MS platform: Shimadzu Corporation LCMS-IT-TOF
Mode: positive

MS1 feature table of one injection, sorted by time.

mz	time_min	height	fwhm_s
301.138	22.40	2.7e4	11
378.317	22.42	3.5e4	8
457.344	22.45	1.0e5	24
498.896	22.45	7.1e4	7
394.349	22.45	5.2e4	7
515.888	22.45	2.8e4	6
341.255	22.45	2.0e4	12
526.424	22.47	1.4e5	5
385.294	22.47	4.7e4	13
483.394	22.47	3.1e4	10
376.317	22.47	2.2e4	9
272.195	22.49	3.0e4	7
338.338	22.50	1.6e5	53
501.378	22.50	6.1e4	14
413.320	22.50	4.9e4	8
468.386	22.52	7.8e4	10
158.969	22.52	3.3e4	12
413.260	22.54	1.2e5	5
496.410	22.54	3.7e4	10
571.475	22.54	2.4e4	22
362.924	22.57	2.0e5	185
614.487	22.59	6.1e4	7
311.926	22.59	5.1e4	11
575.420	22.59	2.7e4	10
447.897	22.60	6.0e4	9
815.574	22.62	2.4e5	36
158.963	22.62	4.3e4	10
462.847	22.62	2.4e4	8
408.303	22.64	4.2e4	16
556.443	22.64	3.5e4	13
512.414	22.65	8.8e4	4
634.889	22.67	2.0e4	8
272.195	22.69	5.9e4	15
570.462	22.70	7.0e4	10
496.420	22.70	5.8e4	8
413.282	22.72	1.6e5	7
488.363	22.72	3.7e4	12
512.425	22.74	3.7e4	6
424.355	22.74	3.0e4	10
249.202	22.74	2.7e4	11
438.379	22.77	7.3e4	15
614.487	22.77	6.1e4	23
414.270	22.77	5.1e4	37
487.362	22.79	1.1e5	12
498.906	22.79	5.2e4	6
401.938	22.80	3.4e4	21
575.419	22.82	2.7e4	14
158.963	22.85	5.3e4	12
374.290	22.85	2.4e4	10
408.362	22.87	4.6e4	9
517.374	22.87	2.7e4	18
561.403	22.87	2.4e4	8
531.380	22.89	6.0e4	13
566.883	22.90	3.2e4	4
385.287	22.92	8.2e4	5
501.378	22.92	7.2e4	8
374.300	22.92	4.0e4	72
338.342	22.95	1.2e5	4
570.465	22.95	4.0e4	18
488.363	22.97	3.0e4	17
376.306	23.00	5.5e4	8
794.583	23.00	2.8e4	13
394.338	23.02	9.3e4	6
369.296	23.02	4.9e4	19
332.330	23.02	4.2e4	14
457.351	23.05	8.4e4	9
338.337	23.07	1.6e5	44
487.357	23.07	1.3e5	12
301.138	23.07	3.7e4	7
452.396	23.07	2.8e4	8
815.579	23.09	2.1e5	36
413.269	23.09	1.6e5	16
457.344	23.09	9.2e4	8
429.314	23.09	8.1e4	28
689.565	23.09	6.4e4	9
584.469	23.09	3.4e4	7
566.895	23.10	6.2e4	12
755.494	23.10	2.0e4	12
519.293	23.12	7.7e4	8
447.906	23.15	3.8e4	8
311.929	23.19	8.0e4	5
452.384	23.20	6.5e4	8
517.295	23.20	4.9e4	8
158.969	23.22	4.0e4	26
376.318	23.22	2.8e4	10
399.301	23.24	1.5e5	8
496.419	23.24	9.7e4	10
566.882	23.24	3.3e4	8
614.477	23.24	3.3e4	10
840.581	23.25	2.7e4	13
399.307	23.27	1.0e5	7
457.349	23.27	9.9e4	7
457.344	23.29	9.3e4	20
413.319	23.29	5.2e4	16
226.952	23.29	5.0e4	43
355.279	23.30	9.7e4	22
540.442	23.30	4.3e4	15
575.418	23.30	4.2e4	15
369.296	23.30	3.3e4	9
501.368	23.32	3.7e4	7
515.891	23.32	2.9e4	15
341.255	23.34	3.1e4	9
689.566	23.35	8.8e4	9
793.592	23.37	1.9e5	34
517.374	23.37	4.8e4	22
584.482	23.37	4.8e4	4
394.356	23.37	3.7e4	11
468.387	23.39	9.4e4	9
438.379	23.39	7.3e4	12
570.463	23.39	4.0e4	26
501.377	23.40	5.7e4	5
473.341	23.42	7.3e4	19
408.304	23.42	3.7e4	26
306.256	23.42	2.4e4	7
338.342	23.44	1.6e5	5
429.313	23.45	5.2e4	32
513.410	23.45	2.1e4	8
362.922	23.47	1.6e5	6
444.341	23.47	3.4e4	14
369.296	23.49	2.7e4	6
570.452	23.50	8.9e4	9
457.352	23.50	4.7e4	14
488.363	23.50	4.0e4	17
158.963	23.50	3.5e4	10
341.255	23.52	2.3e4	8
566.884	23.54	3.5e4	12
226.952	23.55	4.2e4	46
540.453	23.55	3.0e4	13
272.195	23.57	5.0e4	9
413.268	23.59	2.0e5	21
311.927	23.59	6.8e4	9
376.316	23.59	3.0e4	23
483.394	23.60	3.0e4	11
689.567	23.62	1.4e5	22
816.586	23.62	8.1e4	43
556.443	23.62	3.7e4	60
311.934	23.62	3.7e4	7
512.405	23.62	3.0e4	11
332.329	23.64	7.9e4	7
158.969	23.64	5.0e4	11
815.571	23.65	2.2e5	42
304.298	23.65	1.6e5	88
496.420	23.65	7.2e4	10
305.306	23.65	3.0e4	6
526.432	23.67	1.3e5	137
399.302	23.67	1.1e5	27
438.370	23.67	4.6e4	21
575.419	23.67	2.5e4	12
482.402	23.69	1.3e5	33
243.937	23.69	2.4e4	8
392.307	23.70	6.0e4	11
311.927	23.72	6.3e4	8
379.914	23.72	5.8e4	53
531.388	23.74	7.5e4	10
498.905	23.75	7.9e4	7
444.331	23.75	5.6e4	16
515.890	23.75	2.6e4	15
332.322	23.77	3.7e4	10
338.341	23.79	1.3e5	17
566.883	23.80	4.5e4	6
755.494	23.80	2.3e4	14
614.487	23.82	6.2e4	11
430.910	23.84	1.8e5	36
394.347	23.85	8.6e4	5
498.898	23.85	8.2e4	6
527.431	23.85	3.0e4	6
414.270	23.87	6.2e4	8
355.278	23.89	9.3e4	9
512.415	23.89	7.4e4	18
369.287	23.89	3.5e4	6
408.303	23.92	3.0e4	7
457.343	23.94	1.1e5	31
570.455	23.94	1.0e5	31
429.314	23.94	5.7e4	27
487.356	23.95	9.6e4	13
413.276	23.97	1.8e5	14
392.307	23.97	3.4e4	5
634.875	23.99	3.0e4	8
249.202	23.99	2.7e4	11
443.332	24.04	2.1e5	19
338.336	24.04	9.2e4	12
408.303	24.04	3.2e4	6
512.423	24.05	8.6e4	4
385.285	24.05	5.8e4	29
566.894	24.09	6.2e4	9
570.465	24.09	4.7e4	12
385.295	24.09	3.2e4	16
517.374	24.09	2.4e4	10
438.370	24.10	3.7e4	6
304.303	24.12	6.2e4	12
498.906	24.12	4.0e4	14
566.884	24.12	3.0e4	19
541.448	24.12	1.7e4	5
243.937	24.14	6.6e4	8
305.306	24.14	3.4e4	9
515.891	24.15	3.2e4	13
332.331	24.17	3.2e4	16
392.307	24.17	2.4e4	6
272.195	24.17	2.4e4	11
512.415	24.19	6.8e4	8
